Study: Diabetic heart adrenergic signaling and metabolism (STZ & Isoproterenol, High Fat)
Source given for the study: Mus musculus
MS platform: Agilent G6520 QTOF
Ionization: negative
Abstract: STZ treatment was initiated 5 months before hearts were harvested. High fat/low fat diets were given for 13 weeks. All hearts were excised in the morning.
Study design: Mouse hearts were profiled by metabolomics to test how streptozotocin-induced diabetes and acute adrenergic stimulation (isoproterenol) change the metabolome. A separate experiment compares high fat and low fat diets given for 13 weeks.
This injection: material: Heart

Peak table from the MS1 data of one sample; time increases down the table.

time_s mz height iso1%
1540 290.903 1.0e3 -
1540 116.072 8.2e2 -
1540 428.836 6.6e2 -
1542 442.869 8.7e2 -
1543 423.273 5.7e2 -
1544 984.004 8.1e2 -
1545 380.905 1.0e3 -
1545 137.936 7.0e2 -
1545 1017.964 6.6e2 -
1546 518.848 9.5e2 -
1546 476.839 7.6e2 -
1547 273.884 8.8e2 -
1547 275.882 5.6e2 -
1548 264.008 7.4e2 -
1549 311.905 1.2e3 -
1550 473.843 6.9e2 -
1550 276.881 6.0e2 -
1550 254.957 5.6e2 -
1551 233.044 1.2e3 -
1554 316.886 7.3e2 -
1555 134.973 6.4e2 -
1556 456.832 1.2e3 -
1556 215.913 5.7e2 -
1557 270.897 7.0e2 -
1559 412.822 8.8e2 -
1559 475.843 8.3e2 -
1559 275.104 6.7e2 -
1560 216.916 8.5e2 -
1560 188.938 6.4e2 -
1560 353.860 5.8e2 -
1561 372.970 6.2e2 -
1561 192.071 5.8e2 -
1562 372.975 6.6e2 -
1563 412.826 8.4e2 -
1564 711.941 8.1e2 -
1564 461.276 7.0e2 -
1564 120.039 6.3e2 -
1565 235.923 8.4e2 -
1565 137.935 7.2e2 -
1565 188.941 5.7e2 -
1566 398.864 1.1e3 -
1567 332.915 9.3e2 -
1567 152.939 7.3e2 -
1567 441.871 7.2e2 -
1567 197.956 6.7e2 -
1568 120.040 7.3e2 -
1568 176.979 7.0e2 -
1568 514.948 6.3e2 -
1569 233.043 1.2e3 -
1569 273.882 9.4e2 -
1569 195.907 5.6e2 -
1570 176.925 1.2e3 -
1571 534.811 1.0e3 -
1571 365.890 8.0e2 -
1572 461.269 7.8e2 -
1572 290.906 7.3e2 -
1574 544.844 6.0e2 -
1574 356.995 5.6e2 -
1575 442.871 7.1e2 -
1576 456.834 8.6e2 -
1577 398.866 9.3e2 -
1577 967.003 5.7e2 -
1578 343.998 1.0e3 -
1578 176.927 8.2e2 -
1578 500.839 8.2e2 -
1578 959.973 7.0e2 -
1578 318.150 7.0e2 -
1578 137.938 6.6e2 -
1578 208.075 6.3e2 -
1579 534.811 8.6e2 -
1580 120.036 6.1e2 -
1580 446.245 5.9e2 -
1581 192.073 7.3e2 -
1581 365.889 7.1e2 -
1582 176.895 9.5e2 -
1582 332.916 6.0e2 -
1582 372.969 5.8e2 -
1583 276.932 1.1e3 -
1583 313.908 9.3e2 -
1583 435.282 8.0e2 -
1583 173.077 5.9e2 -
1584 448.261 9.2e2 -
1584 408.279 5.8e2 -
1585 291.096 6.0e2 -
1585 120.041 5.9e2 -
1586 574.311 1.1e3 -
1586 474.273 8.9e2 -
1586 247.050 7.4e2 -
1586 514.264 6.9e2 -
1586 966.995 5.6e2 -
1587 289.911 1.1e3 -
1587 531.286 9.1e2 -
1587 472.247 7.1e2 -
1587 576.299 6.5e2 -
1588 619.338 1.0e3 -
1588 477.271 1.0e3 -
1588 527.270 9.4e2 -
1588 565.322 9.0e2 -
1588 502.259 8.9e2 -
1588 435.275 8.8e2 -
1588 504.289 8.8e2 -
1588 620.333 7.8e2 -
1588 470.250 7.8e2 -
1588 519.266 6.9e2 -
1588 541.274 5.8e2 -
1589 462.266 1.2e3 -
1589 608.365 1.1e3 -
1589 527.278 1.0e3 -
1589 631.343 9.4e2 -
1589 680.337 9.3e2 -
1589 499.277 8.1e2 -
1589 572.298 7.1e2 -
1589 532.296 6.4e2 -
1589 670.335 6.3e2 -
1589 549.277 5.8e2 -
1590 707.368 1.0e3 -
1590 606.340 9.8e2 -
1590 715.368 9.2e2 -
1590 693.355 8.6e2 -
1590 557.293 7.8e2 -
1590 652.343 7.4e2 -
1590 566.309 7.1e2 -
1590 547.302 7.0e2 -
1590 706.375 6.9e2 -
1590 959.964 6.8e2 -
1590 138.940 5.9e2 -
1590 615.327 5.6e2 -
1591 689.361 1.2e3 62
1591 644.350 1.2e3 -
1591 637.350 1.2e3 -
1591 636.352 1.0e3 -
1591 444.252 9.5e2 -
1591 639.330 9.3e2 59
1591 626.337 9.2e2 -
1591 623.337 8.9e2 -
1591 651.359 8.7e2 -
1591 647.355 8.5e2 -
1591 191.021 8.2e2 -
1591 543.292 8.0e2 -
1591 667.344 8.0e2 -
1591 628.319 7.5e2 -
1591 613.318 6.7e2 -
1591 694.346 6.3e2 -
1591 734.376 5.8e2 -
1591 602.320 5.8e2 -
1592 446.273 1.2e3 -
1592 715.378 1.1e3 -
1592 703.366 1.0e3 -
1592 621.343 1.0e3 -
1592 662.359 9.8e2 -
1592 659.354 9.7e2 -
1592 767.388 9.6e2 -
1592 600.319 9.5e2 -
1592 677.356 9.3e2 -
1592 633.357 9.3e2 -
1592 721.365 9.3e2 -
1592 448.267 9.1e2 -
1592 783.408 8.5e2 -
1592 855.437 8.0e2 -
1592 604.329 7.9e2 -
1592 738.370 7.7e2 -
1592 745.376 7.6e2 73
1592 724.361 6.8e2 -
1592 595.314 6.3e2 -
1592 627.332 6.1e2 -
1592 766.389 6.1e2 -
1593 739.375 1.0e3 -
1593 655.344 1.0e3 -
1593 740.376 1.0e3 -
1593 477.280 1.0e3 -
1593 417.266 9.2e2 -
1593 605.334 9.0e2 -
1593 714.364 8.9e2 -
1593 649.350 7.8e2 -
1593 593.330 7.2e2 -
1593 799.414 7.0e2 -
1593 253.022 6.8e2 -
1593 773.391 6.7e2 -
1593 630.337 6.7e2 -
1593 828.416 6.4e2 -
1593 823.409 6.2e2 -
1593 790.376 5.8e2 -
1593 551.353 5.7e2 -
1593 588.315 5.7e2 -
1594 619.347 1.2e3 -
1594 725.372 1.2e3 -
1594 683.349 1.1e3 -
1594 530.319 1.1e3 -
1594 681.348 1.1e3 -
1594 687.367 1.1e3 -
1594 297.824 9.7e2 -
1594 757.398 9.6e2 67
1594 651.346 9.5e2 -
1594 769.385 9.5e2 -
1594 669.367 9.0e2 -
1594 659.360 8.9e2 -
1594 779.400 8.1e2 -
1594 741.369 8.0e2 -
1594 695.357 8.0e2 -
1594 857.430 7.9e2 66
1594 837.425 7.6e2 81
1594 731.366 7.6e2 -
1594 776.377 7.3e2 -
1594 597.337 7.0e2 -
1594 748.377 6.9e2 -
1594 901.437 6.8e2 -
1594 521.291 6.3e2 -
1594 787.395 6.2e2 -
1594 827.427 6.0e2 -
1594 208.072 6.0e2 -
1594 745.366 5.9e2 -
1594 720.361 5.8e2 -
1594 577.311 5.8e2 -
1594 464.267 5.6e2 -
1595 783.421 1.2e3 -
1595 681.360 1.1e3 -
1595 723.365 9.9e2 -
1595 829.413 9.1e2 -
1595 741.384 9.0e2 -
1595 679.360 8.8e2 -
1595 705.363 8.7e2 -
1595 575.315 8.6e2 -
1595 718.375 8.1e2 -
1595 873.449 8.0e2 -
1595 601.340 8.0e2 -
1595 696.362 6.8e2 -
1595 796.393 6.6e2 -
1595 834.401 6.3e2 -
1595 891.431 5.8e2 -
1595 120.038 5.7e2 -
1596 756.402 1.2e3 -
1596 711.358 1.1e3 67
1596 765.383 1.1e3 -
1596 636.365 1.1e3 -
1596 582.367 9.9e2 -
1596 789.364 9.3e2 53
1596 470.259 8.6e2 -
1596 290.906 8.1e2 -
1596 775.397 8.1e2 -
1596 743.382 7.8e2 -
1596 784.399 7.5e2 -
1596 785.393 7.3e2 -
1596 235.925 7.3e2 -
1596 812.407 7.2e2 -
1596 653.353 7.0e2 -
1596 747.376 7.0e2 -
1596 543.305 6.9e2 -
1596 514.286 6.8e2 -
1596 379.915 6.6e2 -
1596 722.373 6.6e2 -
1596 798.413 6.2e2 -
1596 750.366 6.2e2 -
1596 821.398 5.8e2 -
1597 476.321 1.2e3 -
1597 665.342 1.2e3 67
1597 404.234 1.0e3 -
1597 809.427 9.2e2 -
1597 751.368 9.0e2 68
1597 831.406 8.0e2 -
1597 801.401 8.0e2 78
1597 505.989 7.9e2 -
1597 678.371 7.8e2 -
1597 845.420 7.4e2 -
1597 815.407 7.3e2 -
1597 693.972 6.8e2 -
1597 471.272 6.3e2 -
1597 848.429 6.2e2 -
1597 835.419 6.2e2 -
1598 423.276 1.2e3 -
1598 517.285 1.1e3 -
1598 609.351 1.1e3 -
1598 793.391 9.9e2 -
1598 849.420 9.5e2 -
1598 197.958 9.1e2 -
1598 646.345 8.8e2 -
1598 813.405 8.3e2 -
1598 339.037 7.9e2 -
1598 909.448 7.6e2 68
1598 716.384 7.4e2 -
1598 658.344 7.3e2 -
1598 850.412 6.9e2 -
1598 730.379 6.7e2 -
1598 794.409 6.7e2 -
1598 545.305 6.3e2 -
1598 853.420 6.1e2 -
1598 430.249 6.1e2 -
1598 772.383 5.7e2 -
1599 710.351 1.0e3 -
1599 693.364 1.0e3 -
1599 819.394 8.6e2 -
1599 138.939 8.3e2 -
1599 364.235 8.2e2 -
1599 702.371 8.2e2 -
1599 601.327 7.9e2 -
1599 361.192 7.6e2 -
1599 358.882 6.9e2 -
1599 759.362 6.7e2 -
1599 761.391 6.7e2 -
1599 686.376 6.6e2 -
1599 921.445 6.4e2 -
1599 479.263 5.9e2 -
1600 811.412 1.2e3 -
1600 847.424 1.1e3 -
1600 674.367 1.1e3 -
1600 1040.035 1.1e3 -
1600 717.379 1.0e3 -
1600 516.291 8.0e2 -
1600 939.451 7.0e2 -
1600 749.368 6.9e2 -
1600 274.058 6.7e2 -
1600 442.871 6.6e2 -
1600 885.425 6.2e2 -
1600 833.400 6.2e2 -
1601 476.325 1.2e3 -
1601 485.281 5.9e2 -
1601 415.277 5.8e2 -
1602 462.284 1.2e3 -
1602 444.244 1.1e3 -
1602 491.275 9.3e2 -
1602 593.337 8.1e2 -
1602 739.388 7.8e2 -
1602 685.352 7.7e2 -
1602 857.416 7.4e2 -
1602 903.434 6.5e2 -
1602 967.454 6.2e2 -
1602 500.280 5.8e2 -
1603 268.902 1.2e3 -
1603 445.281 1.1e3 -
1603 499.284 1.1e3 -
1603 505.276 1.0e3 -
1603 517.293 9.5e2 -
1603 504.297 8.0e2 -
1603 548.293 7.6e2 -
1603 270.897 7.6e2 -
1603 845.403 7.4e2 -
1603 339.032 7.3e2 -
1603 195.025 6.4e2 -
1603 728.364 6.3e2 -
1603 304.169 6.0e2 -
1603 865.420 5.7e2 -
1604 347.211 8.6e2 -
1604 711.943 7.9e2 -
1604 796.404 6.1e2 -
1604 457.287 6.1e2 -
1605 230.987 1.2e3 -
1605 275.108 9.8e2 -
1605 737.365 9.8e2 73
1605 311.908 9.5e2 -
1605 406.249 7.6e2 -
1605 939.430 6.6e2 -
1605 299.822 6.6e2 -
1605 574.317 5.8e2 -
1606 275.222 1.1e3 -
1606 791.383 9.3e2 -
1606 278.156 8.7e2 -
1606 352.860 7.3e2 -
1606 270.903 6.9e2 -
1606 470.253 6.9e2 -
1606 767.381 6.8e2 -
1607 209.935 1.1e3 -
1607 455.136 1.0e3 -
1607 452.999 9.4e2 -
1607 380.908 8.8e2 -
1607 343.997 8.0e2 -
1607 679.379 7.6e2 -
1607 486.262 7.3e2 -
1607 847.414 7.0e2 -
1608 447.020 1.2e3 -
1608 369.115 6.7e2 -
1608 385.066 6.0e2 -
1608 448.018 5.7e2 -
1609 509.132 1.2e3 -
1609 565.117 1.0e3 -
1609 681.355 8.7e2 -
1609 364.240 8.1e2 -
1609 477.296 7.7e2 -
1609 448.282 7.5e2 -
1609 664.355 6.0e2 -
1609 478.303 5.7e2 -
1610 564.120 1.0e3 -
1610 449.022 8.7e2 -
1610 117.038 7.9e2 -
1610 510.134 7.3e2 -
1610 276.929 6.6e2 -
1610 417.272 6.5e2 -
1610 395.869 5.6e2 -
1611 697.360 9.3e2 -
1611 420.243 6.5e2 -
1611 329.032 5.9e2 -
1612 318.150 6.5e2 -
1613 401.051 9.7e2 -
1613 239.061 7.2e2 -
1613 255.823 6.4e2 -
1613 583.338 6.0e2 -
1614 450.303 9.1e2 -
1614 177.041 8.5e2 -
1614 358.884 7.6e2 -
1614 661.365 7.1e2 -
1614 885.428 6.5e2 -
1614 346.071 5.8e2 -
